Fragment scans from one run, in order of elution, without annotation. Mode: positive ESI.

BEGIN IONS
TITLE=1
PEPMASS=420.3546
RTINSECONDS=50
59.0308 2
86.0994 2
88.1117 23
214.9447 1
237.9261 3
252.9731 4
255.9891 5
312.9954 1
325.0282 4
325.0438 4
325.0591 1
333.1514 1
333.2493 1
337.1474 2
337.2161 7
343.0377 2
355.0937 5
403.2185 4
420.3588 100
END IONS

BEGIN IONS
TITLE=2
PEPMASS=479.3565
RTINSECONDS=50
88.1130 15
224.1460 1
374.2452 1
392.2569 5
419.1161 1
462.3328 1
479.3611 100
END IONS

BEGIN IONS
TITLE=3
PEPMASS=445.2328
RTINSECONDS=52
59.0638 14
102.1278 6
296.9918 1
304.9052 4
428.3065 32
445.2289 100
END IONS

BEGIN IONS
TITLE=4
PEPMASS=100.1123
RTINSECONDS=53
53.0111 2
53.0428 6
54.9878 2
55.0566 100
55.0768 2
58.0664 4
67.0565 1
83.0875 71
83.1124 2
100.1141 81
END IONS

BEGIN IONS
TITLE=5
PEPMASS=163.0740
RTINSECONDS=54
51.0276 3
77.0398 87
105.0335 100
163.0759 94
END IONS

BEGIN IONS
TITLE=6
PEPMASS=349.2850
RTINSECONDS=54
98.9826 10
123.1170 11
254.9121 9
276.1979 43
286.8951 7
296.9154 10
349.2813 100
END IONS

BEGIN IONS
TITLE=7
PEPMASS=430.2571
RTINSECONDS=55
88.0752 2
88.1136 88
102.1286 18
247.9331 8
430.2538 100
END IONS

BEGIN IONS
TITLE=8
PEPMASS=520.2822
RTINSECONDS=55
88.0739 1
88.1120 26
520.2811 100
END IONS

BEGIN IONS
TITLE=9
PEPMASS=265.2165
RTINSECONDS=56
55.0574 7
84.9950 3
85.0026 5
103.0074 3
145.0555 34
149.0268 20
159.1171 25
223.1214 25
229.2031 45
265.2148 100
END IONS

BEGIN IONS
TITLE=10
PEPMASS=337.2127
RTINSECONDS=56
88.1115 53
216.9520 80
236.1871 100
END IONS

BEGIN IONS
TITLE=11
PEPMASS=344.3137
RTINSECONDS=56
80.9754 2
98.9851 28
105.0322 6
106.0383 2
133.0887 4
152.0622 8
153.0689 2
163.0731 20
164.0784 28
174.9901 24
215.0259 10
225.1213 2
228.0937 2
233.0357 2
250.9984 25
251.0428 2
326.0569 2
327.0082 45
327.0758 100
327.1193 3
327.1988 12
344.3096 8
END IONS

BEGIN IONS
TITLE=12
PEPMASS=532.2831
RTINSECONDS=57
83.0878 6
100.1125 28
119.0838 7
209.1195 16
433.1861 23
532.2784 100
END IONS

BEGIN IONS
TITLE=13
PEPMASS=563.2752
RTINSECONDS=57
59.0640 12
338.9686 3
501.1223 2
563.2761 100
END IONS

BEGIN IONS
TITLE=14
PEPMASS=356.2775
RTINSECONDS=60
73.0315 25
89.0608 16
121.0644 9
133.0879 18
165.0926 43
227.1281 100
283.1731 49
311.1764 36
321.2408 19
339.2409 5
END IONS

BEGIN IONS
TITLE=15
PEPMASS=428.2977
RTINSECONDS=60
57.0722 5
88.1183 36
89.0575 12
100.1103 9
100.1166 6
102.1278 16
121.0644 27
165.0985 16
271.1508 100
289.9095 10
299.1506 16
END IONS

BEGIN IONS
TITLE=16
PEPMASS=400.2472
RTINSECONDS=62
57.0733 2
73.0305 2
88.0778 10
88.1132 100
89.0581 1
121.0672 4
133.0786 1
161.0947 2
257.9721 3
271.1527 21
327.2009 8
355.1887 7
383.2804 17
400.2511 71
END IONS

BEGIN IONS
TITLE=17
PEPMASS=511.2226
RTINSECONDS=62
83.0465 1
119.0833 6
215.0483 11
293.0957 1
393.1447 27
494.2167 21
511.2253 100
END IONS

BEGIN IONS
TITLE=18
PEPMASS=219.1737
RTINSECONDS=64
54.9875 2
71.9560 1
98.9753 100
149.0822 1
149.0901 2
149.1022 4
158.9951 13
159.0308 44
174.1055 3
189.1321 13
219.1749 43
END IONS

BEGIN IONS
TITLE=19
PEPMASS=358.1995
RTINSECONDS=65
122.0687 1
165.0719 2
182.0710 3
313.1465 15
341.0944 100
341.1942 4
358.2020 55
END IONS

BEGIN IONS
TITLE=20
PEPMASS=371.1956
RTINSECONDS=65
59.0625 61
250.8629 9
371.1993 100
END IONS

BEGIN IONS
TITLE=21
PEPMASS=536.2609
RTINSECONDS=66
105.0710 16
133.0662 16
256.9622 7
279.1255 5
279.1460 14
399.1773 79
519.2139 5
519.2367 100
536.2638 86
END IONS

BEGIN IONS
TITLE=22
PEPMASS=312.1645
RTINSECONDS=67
73.0312 13
74.0994 4
89.0615 6
121.0651 1
133.0891 14
165.0938 7
177.1061 3
183.0996 26
239.1454 43
249.1312 13
267.1482 17
295.1450 14
312.1641 100
END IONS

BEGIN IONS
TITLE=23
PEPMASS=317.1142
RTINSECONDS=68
98.9745 5
256.9734 12
282.2521 6
300.2712 11
317.1144 100
END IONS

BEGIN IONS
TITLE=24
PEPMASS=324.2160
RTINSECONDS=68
121.0333 5
149.0224 65
149.0430 18
181.0678 10
205.0803 17
205.0946 14
263.9857 38
279.1571 100
282.1703 8
END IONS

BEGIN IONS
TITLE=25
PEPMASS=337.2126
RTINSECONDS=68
59.0618 88
196.1403 7
214.9284 4
216.9548 34
236.1824 16
276.8692 4
295.1620 9
337.2108 100
END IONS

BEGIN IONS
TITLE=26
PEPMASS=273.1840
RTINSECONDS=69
185.0994 16
212.1710 6
225.1227 12
255.1681 19
273.1870 100
END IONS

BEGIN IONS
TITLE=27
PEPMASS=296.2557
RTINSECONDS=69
57.0721 5
121.0280 5
149.0229 100
205.0859 15
223.0951 2
279.1599 32
296.2532 3
END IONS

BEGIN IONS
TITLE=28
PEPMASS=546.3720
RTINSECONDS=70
333.0633 10
411.1105 11
529.1860 100
529.2756 6
546.3696 45
END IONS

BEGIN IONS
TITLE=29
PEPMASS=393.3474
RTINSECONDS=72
123.1148 1
209.1285 3
218.1261 3
254.2080 2
272.9456 2
272.9672 2
292.2056 2
293.1833 4
302.1857 7
320.2638 2
376.2581 100
393.3473 19
END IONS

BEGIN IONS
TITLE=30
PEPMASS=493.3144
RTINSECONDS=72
83.0550 4
119.0884 4
215.0420 2
310.8772 8
364.1690 4
375.1140 6
375.1413 2
415.1703 21
493.3186 100
END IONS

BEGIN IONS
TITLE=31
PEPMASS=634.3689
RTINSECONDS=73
88.1168 3
133.0872 14
177.1134 4
247.2042 13
255.1529 4
265.1585 3
291.2299 35
491.2867 24
496.1485 3
499.1696 12
575.1761 19
575.2000 8
617.1797 3
617.2498 10
617.4201 100
634.3630 82
END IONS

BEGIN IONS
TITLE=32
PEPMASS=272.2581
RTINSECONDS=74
87.0449 6
98.9779 3
212.2359 39
230.2549 4
255.1508 4
255.1711 4
255.2280 20
255.2376 7
272.2557 100
END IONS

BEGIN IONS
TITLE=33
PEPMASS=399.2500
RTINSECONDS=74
55.0558 1
59.0661 5
83.0856 5
88.1115 2
98.9758 6
101.0985 4
180.9779 4
199.0744 6
216.9266 3
256.9626 26
256.9719 4
299.1560 38
317.1124 7
338.9655 100
339.0167 2
339.2247 2
399.2469 88
END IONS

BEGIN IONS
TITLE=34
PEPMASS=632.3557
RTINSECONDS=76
100.1163 3
119.0861 4
265.1004 2
337.0173 1
377.0554 11
455.0952 23
455.1144 3
495.1335 23
533.2398 3
542.1458 5
570.1729 6
573.1329 2
573.1763 100
614.1619 3
615.2210 54
632.3524 73
END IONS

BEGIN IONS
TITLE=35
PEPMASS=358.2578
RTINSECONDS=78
152.0569 8
193.1247 7
253.1517 3
256.9645 5
256.9792 3
281.2098 19
309.2043 43
313.1375 9
341.0940 100
341.2698 12
END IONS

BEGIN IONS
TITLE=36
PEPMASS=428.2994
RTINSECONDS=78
73.0262 3
88.1138 7
100.1116 1
102.1274 3
121.0691 4
165.0856 1
231.1812 3
271.1575 20
277.2192 3
299.1466 6
299.1631 3
428.3002 100
END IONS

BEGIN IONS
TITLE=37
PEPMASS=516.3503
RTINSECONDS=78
102.1277 4
277.2098 3
327.2815 7
516.3552 100
END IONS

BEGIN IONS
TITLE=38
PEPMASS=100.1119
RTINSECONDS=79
53.0387 2
53.0442 1
55.0577 100
58.0630 2
83.0871 70
100.1137 96
END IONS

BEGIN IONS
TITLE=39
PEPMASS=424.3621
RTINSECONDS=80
89.0610 5
239.1524 100
407.3360 57
END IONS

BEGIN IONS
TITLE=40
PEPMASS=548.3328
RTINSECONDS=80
59.0664 4
59.0765 3
119.0856 9
120.0897 3
125.0007 4
184.0737 38
215.0456 2
413.0967 6
413.1082 8
453.1294 5
531.1854 41
531.3885 5
548.3270 100
END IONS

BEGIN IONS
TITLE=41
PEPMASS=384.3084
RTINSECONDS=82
57.0748 10
73.0309 21
88.1122 4
89.0599 4
113.1357 3
121.0669 16
133.0879 4
165.0896 26
209.1139 2
209.1201 4
227.1288 54
255.1217 100
283.1489 3
288.9278 7
325.0000 5
367.1691 4
END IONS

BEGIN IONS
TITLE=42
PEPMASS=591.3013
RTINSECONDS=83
87.0475 11
102.1225 11
133.0795 9
248.2084 6
291.2345 49
447.2665 36
531.1175 17
533.3333 26
547.1624 35
573.3978 59
574.3917 58
574.4147 100
591.2961 9
END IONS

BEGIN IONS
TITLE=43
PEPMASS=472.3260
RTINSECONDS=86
89.0626 2
133.0836 1
233.2028 3
277.2139 5
315.1783 22
427.2889 15
472.3242 100
END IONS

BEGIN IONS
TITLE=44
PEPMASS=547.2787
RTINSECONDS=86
59.0632 17
291.2323 6
315.1902 6
383.1397 13
403.2284 18
404.2304 13
426.9913 5
487.1535 4
529.3754 7
530.3426 6
530.3771 37
547.2849 100
END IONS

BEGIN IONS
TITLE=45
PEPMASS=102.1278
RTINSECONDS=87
57.0735 1
58.0672 1
60.0477 26
60.0841 22
74.0985 1
102.1301 100
END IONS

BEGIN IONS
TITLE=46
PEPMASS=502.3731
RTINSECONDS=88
71.0861 1
85.0997 1
89.0625 3
119.0856 1
121.0684 5
133.0860 3
147.0820 1
165.0890 2
177.1081 3
209.1116 2
247.2075 4
271.1523 2
291.2318 8
315.1806 2
317.0251 1
335.2522 1
341.2031 1
359.2038 17
405.3573 1
441.3153 1
485.3430 47
502.3736 100
END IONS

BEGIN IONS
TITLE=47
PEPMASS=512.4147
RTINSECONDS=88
88.1064 1
89.0569 6
102.1285 1
133.0873 7
326.1741 2
327.2002 32
327.2890 10
495.3937 5
512.4103 100
END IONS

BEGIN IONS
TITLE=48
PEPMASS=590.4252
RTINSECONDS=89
88.1141 1
89.0594 1
100.1136 1
101.1063 1
102.1292 8
133.0872 4
165.0948 1
177.1118 1
221.1408 2
247.2080 3
255.1656 1
291.2344 4
335.2542 1
423.3108 1
447.2560 3
491.2303 1
510.4359 1
573.3947 27
588.5549 1
590.4211 100
END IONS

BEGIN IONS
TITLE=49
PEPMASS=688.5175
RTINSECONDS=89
503.3003 14
643.2526 7
688.5184 100
END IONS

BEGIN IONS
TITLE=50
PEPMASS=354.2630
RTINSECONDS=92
87.0421 9
88.1115 100
117.0164 32
207.1004 85
319.2288 53
END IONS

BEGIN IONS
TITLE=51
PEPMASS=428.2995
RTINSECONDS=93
73.0313 3
88.1146 2
100.1094 2
100.1143 3
102.1288 6
102.1416 3
121.0715 9
133.0801 1
133.0915 3
233.1928 4
271.1503 8
271.1615 10
299.1477 21
305.9717 3
428.2968 100
END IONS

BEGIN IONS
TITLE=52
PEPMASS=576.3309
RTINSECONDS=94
74.0969 1
88.1119 26
559.3839 6
576.3328 100
END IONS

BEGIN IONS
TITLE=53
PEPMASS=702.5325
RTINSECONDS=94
85.1035 9
133.0915 35
265.1622 33
425.3259 100
503.3077 34
642.3104 51
685.4074 13
685.5154 22
END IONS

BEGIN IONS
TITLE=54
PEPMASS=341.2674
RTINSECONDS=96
59.0679 50
152.0642 94
165.0633 33
165.0755 11
168.0528 22
174.9702 34
211.1008 12
212.0987 37
218.9508 100
220.9436 84
229.0400 51
233.0335 13
240.1159 26
247.0562 53
265.0573 14
265.0670 41
280.9562 42
END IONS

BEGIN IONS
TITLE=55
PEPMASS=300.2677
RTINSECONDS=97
89.0626 16
133.0819 8
177.1163 5
283.1736 100
283.2368 7
283.2598 13
283.2831 9
300.2670 32
END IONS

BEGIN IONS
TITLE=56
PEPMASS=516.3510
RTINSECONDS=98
133.0843 36
165.0885 19
359.2050 53
471.3169 7
499.3624 37
516.3481 100
END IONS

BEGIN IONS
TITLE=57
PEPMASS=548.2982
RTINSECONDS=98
105.0682 4
105.0761 12
133.0616 9
503.2388 39
548.3052 100
END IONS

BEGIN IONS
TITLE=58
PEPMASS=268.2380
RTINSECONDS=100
73.0281 20
89.0586 6
108.0857 14
126.0941 15
133.0892 8
143.1524 36
149.0280 8
152.0707 8
152.1029 12
167.0853 13
167.1610 39
177.1115 18
195.1212 100
195.1383 14
209.1637 44
223.1209 35
251.1087 8
251.1216 16
251.1948 5
END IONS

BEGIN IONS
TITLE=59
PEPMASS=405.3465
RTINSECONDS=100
98.9736 1
123.1141 11
238.9090 2
256.9631 2
266.2034 2
332.2564 39
405.3463 100
END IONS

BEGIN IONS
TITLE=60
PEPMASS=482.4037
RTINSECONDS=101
89.0626 5
100.1143 5
256.9982 8
283.1721 28
422.1703 5
465.3724 47
482.3997 100
END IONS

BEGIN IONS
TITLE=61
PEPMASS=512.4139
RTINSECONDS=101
57.0721 1
89.0611 5
133.0857 6
177.1108 1
184.0723 15
185.0798 4
186.0776 7
283.1690 4
327.2029 24
452.1816 8
494.3458 1
494.3678 2
495.3847 12
495.4083 8
512.4127 100
END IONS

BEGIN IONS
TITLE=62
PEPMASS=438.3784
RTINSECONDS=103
71.0869 2
84.0806 1
88.0842 2
88.1157 2
89.0619 5
100.1100 11
102.1293 2
133.0859 6
169.9057 3
227.2001 4
239.1470 36
256.9694 12
257.9633 11
257.9901 2
262.0423 1
311.1248 1
317.9257 3
351.1925 3
377.9939 5
378.0762 2
421.3485 56
438.3751 100
END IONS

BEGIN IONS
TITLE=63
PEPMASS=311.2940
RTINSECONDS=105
109.1013 14
151.1496 32
161.0965 33
191.1787 36
269.1534 86
293.2443 45
311.2980 100
END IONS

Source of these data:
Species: Homo sapiens
Material: subcutaneous adipose tissue
Method: QTOF positive mode
Treatment: one hour after acute exercise
Project: Metabolomics Workbench ST000777 - GNPS - Metabolic Adaptations to Chronic and Acute Exercise in Overweight Adults (ATX-Study) preliminary data
Repository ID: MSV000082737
